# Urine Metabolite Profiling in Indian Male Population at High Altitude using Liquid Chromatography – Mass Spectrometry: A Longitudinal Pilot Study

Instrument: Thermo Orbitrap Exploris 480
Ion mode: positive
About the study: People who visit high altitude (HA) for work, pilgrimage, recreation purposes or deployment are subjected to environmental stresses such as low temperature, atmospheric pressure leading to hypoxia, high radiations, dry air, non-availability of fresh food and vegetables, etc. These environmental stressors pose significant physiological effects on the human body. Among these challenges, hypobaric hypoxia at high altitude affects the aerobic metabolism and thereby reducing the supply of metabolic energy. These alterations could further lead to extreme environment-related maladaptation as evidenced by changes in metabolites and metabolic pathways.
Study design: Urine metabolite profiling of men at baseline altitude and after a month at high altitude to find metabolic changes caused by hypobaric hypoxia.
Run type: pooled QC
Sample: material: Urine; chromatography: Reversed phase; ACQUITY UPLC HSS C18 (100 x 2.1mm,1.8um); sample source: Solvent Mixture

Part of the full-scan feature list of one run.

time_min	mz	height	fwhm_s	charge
0.10	118.0864	3.4e6	30	-
0.15	180.0658	4.8e6	7	-
0.27	130.0500	3.2e6	8	-
0.30	105.0336	3.6e6	26	-
0.40	180.0657	4.8e6	6	-
0.40	130.0500	3.2e6	4	-
0.45	180.0658	4.9e6	10	-
0.60	110.0084	9.0e6	4	-
0.64	143.9970	1.3e7	5	-
0.64	284.0218	1.1e7	5	1
0.64	163.0029	1.1e7	5	-
0.64	146.0300	1.0e7	5	-
0.64	205.0247	7.8e6	5	-
0.64	165.0359	6.9e6	5	-
0.64	156.0144	6.2e6	5	1
0.64	100.0289	5.6e6	5	-
0.64	186.0189	4.4e6	6	-
0.64	100.5265	3.8e6	7	-
0.64	101.0197	3.6e6	5	-
0.64	402.9368	3.4e6	5	1
0.64	143.0416	3.2e6	6	-
0.64	110.0294	3.1e6	5	-
0.64	182.0413	2.7e6	5	-
0.64	202.9709	2.4e6	5	-
0.64	255.9446	2.0e6	5	-
0.66	142.0463	1.7e7	5	1
0.66	123.0405	1.7e7	5	1
0.66	265.0160	1.5e7	5	1
0.66	257.9776	1.3e7	5	1
0.66	171.0421	1.1e7	5	1
0.66	124.0357	1.0e7	5	1
0.66	276.9834	9.5e6	5	1
0.66	159.1494	9.3e6	6	-
0.66	442.9615	9.0e6	5	-
0.66	224.9900	8.7e6	5	1
0.66	200.9734	8.5e6	5	-
0.66	190.0479	8.0e6	5	1
0.66	167.0130	7.9e6	5	-
0.66	100.0245	7.6e6	5	-
0.66	234.9615	7.4e6	5	-
0.66	198.9403	7.2e6	5	-
0.66	244.9928	6.3e6	5	-
0.66	400.9395	5.9e6	5	-
0.66	286.9589	5.4e6	5	-
0.66	169.0460	5.2e6	5	1
0.66	234.1816	5.2e6	6	-
0.66	161.0522	5.1e6	5	-
0.66	188.0519	5.0e6	5	-
0.66	165.0623	4.8e6	5	1
0.66	423.9557	4.6e6	4	-
0.66	443.9624	4.3e6	5	-
0.66	319.0053	4.2e6	5	-
0.66	444.9584	3.8e6	5	1
0.66	182.9626	3.7e6	5	-
0.66	382.9288	3.6e6	4	-
0.66	401.9403	3.5e6	4	-
0.66	226.3709	3.2e6	6	-
0.66	240.9673	3.2e6	5	-
0.66	372.9534	3.2e6	5	1
0.66	330.9315	3.0e6	5	-
0.66	217.9517	2.9e6	4	-
0.66	398.9065	2.8e6	5	-
0.66	232.9286	2.8e6	5	-
0.66	160.0569	2.8e6	5	-
0.66	201.9742	2.6e6	4	-
0.66	244.9978	2.6e6	5	-
0.66	119.0303	2.5e6	5	-
0.66	214.9179	2.5e6	5	-
0.66	426.9015	2.4e6	5	-
0.66	268.9483	2.4e6	5	-
0.66	245.9951	2.3e6	5	-
0.66	442.8791	2.3e6	4	-
0.66	129.9793	2.2e6	5	-
0.66	287.9594	2.2e6	5	-
0.66	168.0508	2.2e6	5	-
0.66	425.9524	2.1e6	3	-
0.66	424.9563	2.1e6	4	-
0.66	374.9865	2.1e6	5	-
0.66	384.9261	2.1e6	4	-
0.66	337.9700	2.1e6	5	-
0.66	540.8824	2.1e6	4	1
0.66	458.9391	2.1e6	5	-
0.66	353.9475	2.0e6	5	-
0.68	147.1130	3.5e6	4	-
0.68	325.1611	3.1e6	4	-
0.68	146.1654	3.0e6	7	1
0.68	487.2143	2.5e6	4	-
0.68	556.8594	2.2e6	4	-
0.68	512.8871	2.0e6	5	-
0.71	232.9085	5.5e6	3	-
0.71	270.9462	2.5e6	6	-
0.71	202.0479	2.2e6	7	-
0.73	156.0770	1.8e7	9	1
0.73	284.8800	1.2e7	3	-
0.73	300.8539	9.5e6	3	-
0.73	196.8688	6.5e6	4	-
0.73	404.8391	4.6e6	3	-
0.73	420.8132	4.0e6	3	-
0.73	322.8359	3.6e6	3	-
0.73	262.8980	3.4e6	3	-
0.73	306.8618	3.0e6	3	-
0.73	316.8279	2.6e6	3	-
0.74	180.9043	1.4e7	4	-
0.74	262.9075	4.3e6	6	-
0.74	110.0714	3.6e6	9	-
0.74	205.1551	3.4e6	5	-
0.74	284.8894	3.0e6	5	-
0.74	278.8813	2.3e6	6	-
0.74	300.8632	2.3e6	5	-
0.74	238.8536	2.1e6	4	-
0.76	124.0871	2.9e6	5	-
0.76	222.8891	2.3e6	4	-
0.77	175.0580	1.2e7	4	-
0.77	189.0472	1.0e7	4	-
0.77	136.0479	9.5e6	4	-
0.77	175.1444	8.3e6	5	-
0.77	112.8959	7.8e6	3	-
0.77	205.0686	7.7e6	4	-
0.77	196.8783	6.4e6	4	-
0.77	178.0590	6.2e6	6	-
0.77	203.0531	5.1e6	4	-
0.77	158.9223	3.4e6	8	-
0.77	126.1028	3.3e6	3	-
0.77	217.0687	3.1e6	4	-
0.77	241.0187	2.9e6	6	-
0.79	192.0747	9.9e6	6	-
0.79	175.0716	5.1e6	5	-
0.79	244.0795	4.7e6	4	-
0.79	168.0637	4.4e6	5	-
0.79	140.0687	4.4e6	6	-
0.79	381.0799	3.4e6	9	-
0.79	191.0406	3.0e6	3	-
0.79	214.0567	2.6e6	3	-
0.81	118.0612	1.3e7	4	-
0.81	365.1060	9.5e6	9	1
0.81	106.0864	9.3e6	5	-
0.81	369.0664	7.4e6	3	-
0.81	137.0517	6.2e6	4	-
0.81	154.0589	4.6e6	5	-
0.81	478.1648	4.4e6	5	-
0.81	231.1454	2.9e6	5	-
0.81	277.0898	2.9e6	7	-
0.81	271.9813	2.4e6	4	-
0.82	160.0970	2.0e7	7	1
0.82	141.0660	1.2e7	5	-
0.82	228.1228	1.0e7	4	-
0.82	160.0371	8.7e6	4	-
0.82	193.1549	5.3e6	6	-
0.82	242.1250	5.3e6	4	-
0.82	251.1146	5.1e6	4	-
0.82	176.0110	3.3e6	4	-
0.82	399.1451	3.2e6	4	-
0.82	357.2501	3.0e6	5	-
0.82	104.0820	2.8e6	4	-
0.82	176.0668	2.5e6	8	-
0.84	157.0609	8.8e6	6	-
0.84	213.1236	7.0e6	4	-
0.84	146.1177	5.7e6	3	-
0.84	226.3727	5.6e6	5	-
0.84	417.1987	3.4e6	4	-
0.84	259.1403	2.9e6	5	-
0.84	225.1237	2.5e6	4	-
0.84	113.0711	2.5e6	3	-
0.84	264.1194	2.3e6	6	-
0.84	453.1258	2.2e6	4	-
0.86	104.0707	1.8e7	15	1
0.86	342.1777	1.3e7	4	1
0.86	246.1087	1.2e7	4	-
0.86	171.0766	1.2e7	5	-
0.86	189.1236	9.9e6	6	-
0.86	143.0817	8.2e6	5	-
0.86	243.0978	6.1e6	5	-
0.86	128.0820	6.0e6	4	-
0.86	247.0928	5.9e6	6	-
0.86	126.0663	4.7e6	5	-
0.86	187.1080	4.3e6	8	-
0.86	261.1084	4.0e6	6	-
0.86	166.0840	3.0e6	4	-
0.86	180.0691	2.8e6	4	-
0.86	156.1021	2.7e6	10	-
0.86	335.0953	2.3e6	7	-
0.86	246.0952	2.1e6	7	-
0.87	130.0864	1.5e7	3	-
0.87	127.0503	1.2e7	5	-
0.87	114.0914	1.1e7	4	-
0.87	251.1005	9.7e6	4	-
0.87	233.1247	9.1e6	5	-
0.87	257.1613	8.8e6	6	-
0.87	205.0822	8.5e6	5	-
0.87	110.0602	7.1e6	6	-
0.87	174.1127	7.0e6	7	-
0.87	205.1185	6.9e6	5	-
0.87	190.1189	6.5e6	6	-
0.87	256.0912	5.2e6	9	-
0.87	175.1080	5.1e6	5	-
0.87	236.9986	4.4e6	3	-
0.87	267.0746	4.2e6	4	-
0.87	226.3708	4.1e6	29	-
0.87	145.0992	3.8e6	4	-
0.87	252.9724	3.6e6	3	-
0.87	206.1026	3.5e6	7	-
0.87	111.0554	3.4e6	14	-
0.87	318.1300	3.3e6	9	-
0.87	187.0579	3.2e6	8	-
0.87	202.0826	3.0e6	4	-
0.87	301.1623	2.9e6	4	-
0.87	199.0637	2.4e6	8	-
0.89	146.0815	1.9e7	8	-
0.89	248.1132	8.3e6	4	-
0.89	150.0776	7.6e6	5	-
0.89	278.1238	7.5e6	4	-
0.89	247.1404	7.4e6	6	-
0.89	197.0535	6.6e6	6	-
0.89	217.1287	5.4e6	8	-
0.89	258.0468	4.5e6	8	-
0.89	353.1348	4.4e6	6	-
0.89	543.1331	4.0e6	9	-
0.89	349.1109	3.8e6	5	-
0.89	697.2283	3.2e6	5	-
0.89	227.0642	2.6e6	7	-
0.89	233.1135	2.5e6	4	-
0.89	216.1094	2.3e6	5	-
0.89	195.1342	2.3e6	4	-
0.89	485.1377	2.1e6	9	-
0.89	285.2176	2.0e6	4	-
0.90	129.1024	1.4e7	6	-
0.90	114.0552	1.4e7	4	1
0.90	527.1591	1.1e7	6	1
0.90	154.0977	7.4e6	4	-
0.90	194.0484	5.2e6	8	-
0.90	216.0982	4.5e6	7	-
0.90	314.0851	3.7e6	6	-
0.90	238.0384	3.3e6	7	-
0.90	274.0925	3.2e6	7	-
0.90	224.0590	2.9e6	7	-
0.90	183.0688	2.7e6	4	-
0.90	219.0843	2.7e6	5	-
0.90	626.2270	2.6e6	5	-
0.90	195.0742	2.5e6	4	-
0.90	144.1061	2.2e6	8	-
0.90	153.0218	2.1e6	7	-
0.90	263.0877	2.0e6	9	-
0.92	102.1278	1.4e7	10	-
0.92	212.0049	1.0e7	4	-
0.92	148.0970	1.0e7	9	-
0.92	283.0420	8.8e6	6	-
0.92	189.0736	8.7e6	7	-
0.92	142.1228	8.7e6	6	-
0.92	161.0923	6.2e6	5	-
0.92	254.0888	5.2e6	4	-
0.92	189.0471	5.0e6	10	1
0.92	390.1527	3.9e6	5	-
0.92	158.0926	3.0e6	7	-
0.92	109.0319	2.7e6	7	-
0.92	604.2456	2.5e6	5	-
0.92	260.0881	2.2e6	9	-
0.92	185.0423	2.1e6	5	-
0.94	203.0352	1.9e7	5	-
0.94	163.0425	9.4e6	5	-
0.94	188.1031	9.0e6	4	-
0.94	186.0876	4.2e6	5	-
0.94	371.1138	4.1e6	4	-
0.94	152.0569	3.7e6	4	-
0.94	351.0320	3.2e6	4	-
0.94	132.0657	2.9e6	9	-
0.94	219.0091	2.3e6	4	-
0.95	211.0692	2.0e7	4	1
0.95	169.1337	1.8e7	3	1
0.95	189.0872	9.7e6	9	-
0.95	261.1448	8.9e6	4	-
0.95	201.1600	7.9e6	5	-
0.95	689.2117	7.6e6	6	1
0.95	231.1706	6.2e6	6	-
0.95	291.1067	6.0e6	5	-
0.95	369.1297	5.1e6	4	-
0.95	133.0609	4.9e6	8	-
0.95	631.0777	4.7e6	5	-
0.95	172.0607	3.9e6	8	-
0.95	227.0432	3.5e6	5	-
0.95	380.1184	3.3e6	5	-
0.95	211.1053	3.2e6	6	-
0.95	402.9827	3.1e6	5	-
0.95	270.1220	3.0e6	6	-
0.95	218.1269	2.4e6	7	-
0.95	285.0698	2.4e6	4	-
0.95	307.0807	2.3e6	4	-
0.95	369.0426	2.2e6	10	-
0.95	216.0304	2.2e6	7	-
0.95	101.0598	2.2e6	5	-
0.97	181.0722	1.3e7	4	-
0.97	283.0331	1.1e7	5	-
0.97	245.0771	8.4e6	6	1
0.97	128.0820	6.5e6	6	-
0.97	102.0914	5.9e6	4	-
0.97	115.0503	5.8e6	7	-
0.97	256.1044	3.3e6	7	-
0.97	241.1299	2.9e6	5	-
0.97	173.0786	2.8e6	6	-
0.97	313.0526	2.2e6	8	-
0.97	633.0936	2.1e6	4	-
0.97	155.0431	2.1e6	7	-
0.97	155.0452	2.1e6	6	-
0.97	511.1287	2.0e6	4	-
0.97	387.0086	2.0e6	6	-
0.98	178.0535	1.4e7	6	-
0.98	100.0758	1.2e7	6	-
0.98	121.0721	1.1e7	15	-
0.98	177.0872	6.7e6	8	-
0.98	199.0691	5.6e6	5	-
0.98	209.0559	5.3e6	6	-
0.98	126.0915	5.1e6	8	-
0.98	198.0376	4.6e6	4	-
0.98	301.1622	4.3e6	4	-
0.98	239.1394	3.8e6	4	-
0.98	248.0645	3.6e6	4	-
0.98	200.0354	3.6e6	6	-
0.98	204.1365	3.2e6	7	-
0.98	623.1020	2.9e6	4	-
0.98	154.0501	2.8e6	10	-
0.98	180.0882	2.8e6	4	-
0.98	253.0798	2.7e6	5	-
0.98	147.0896	2.6e6	5	-
0.98	176.1283	2.4e6	5	-
0.98	198.0624	2.1e6	5	-
1.00	357.0505	1.6e7	6	1
1.00	231.0978	1.5e7	13	1
1.00	339.1416	1.5e7	4	-
1.00	154.0613	1.3e7	5	-
1.00	219.1342	1.2e7	7	1
1.00	112.0507	1.1e7	4	-
1.00	185.1286	8.0e6	5	-
1.00	208.0720	7.9e6	4	-
1.00	451.1579	7.2e6	5	-
1.00	190.0613	4.0e6	4	-
1.00	199.1555	3.9e6	4	-
1.00	186.1127	3.2e6	6	-
1.00	150.0551	3.2e6	3	-
1.00	379.0324	3.0e6	5	-
1.00	153.0581	2.8e6	6	-
1.00	221.0647	2.7e6	6	-
1.00	395.0064	2.6e6	5	-
1.00	470.1096	2.6e6	5	-
1.00	210.0876	2.3e6	5	-
1.02	181.0722	1.9e7	9	1
1.02	341.0477	1.8e7	5	-
1.02	168.1133	1.3e7	3	-
1.02	123.0554	9.1e6	4	-
1.02	302.0874	8.3e6	6	1
1.02	182.0813	7.5e6	5	-
1.02	243.1455	7.0e6	4	-
1.02	368.1570	5.9e6	7	-
1.02	236.9985	5.0e6	4	-
1.02	157.0722	4.9e6	13	-
1.02	300.2284	4.3e6	4	-
1.02	252.9725	4.3e6	4	-
1.02	328.1144	4.0e6	6	-
1.02	124.0395	3.4e6	10	-
1.02	335.0689	3.4e6	6	-
1.02	328.0756	3.3e6	4	-
1.02	248.0203	2.7e6	5	-
1.02	364.1177	2.5e6	6	-
1.02	343.1617	2.5e6	7	-
1.02	134.0813	2.3e6	19	-
1.02	121.0398	2.2e6	5	-
1.02	192.0328	2.2e6	10	-
1.02	173.0559	2.2e6	4	-
1.02	245.1498	2.2e6	9	-
1.02	155.0817	2.0e6	11	-
1.03	258.1088	2.0e7	4	1
1.03	286.1401	1.9e7	5	1
1.03	172.0970	1.7e7	4	-
1.03	351.1589	1.5e7	9	1
1.03	163.1231	1.0e7	4	-
1.03	145.1337	1.0e7	4	-
1.03	199.0828	8.3e6	12	1
1.03	407.0439	7.3e6	4	-
1.03	255.1343	7.2e6	5	-
1.03	273.1085	6.8e6	5	-
1.03	286.1512	6.4e6	5	-
1.03	212.0049	6.2e6	4	-
1.03	344.1457	5.5e6	5	-
1.03	243.1706	5.3e6	4	-
1.03	206.1138	4.2e6	8	-
1.03	145.0497	4.0e6	5	-
1.03	274.0925	3.8e6	5	-
1.03	175.0239	3.6e6	3	-
1.03	219.0979	3.5e6	8	-
1.03	193.0345	3.4e6	5	-
1.03	315.1777	2.8e6	7	-
1.03	416.1307	2.7e6	7	-
1.03	244.0932	2.6e6	6	-
1.03	241.0798	2.5e6	6	-
1.03	184.1082	2.3e6	4	-
1.03	206.0483	2.3e6	8	-
1.03	182.0674	2.3e6	3	-
1.03	159.1148	2.2e6	4	-
1.03	357.2136	2.1e6	8	-
1.03	137.0268	2.1e6	6	-
1.05	247.1404	1.3e7	6	-
1.05	210.0611	1.0e7	5	-
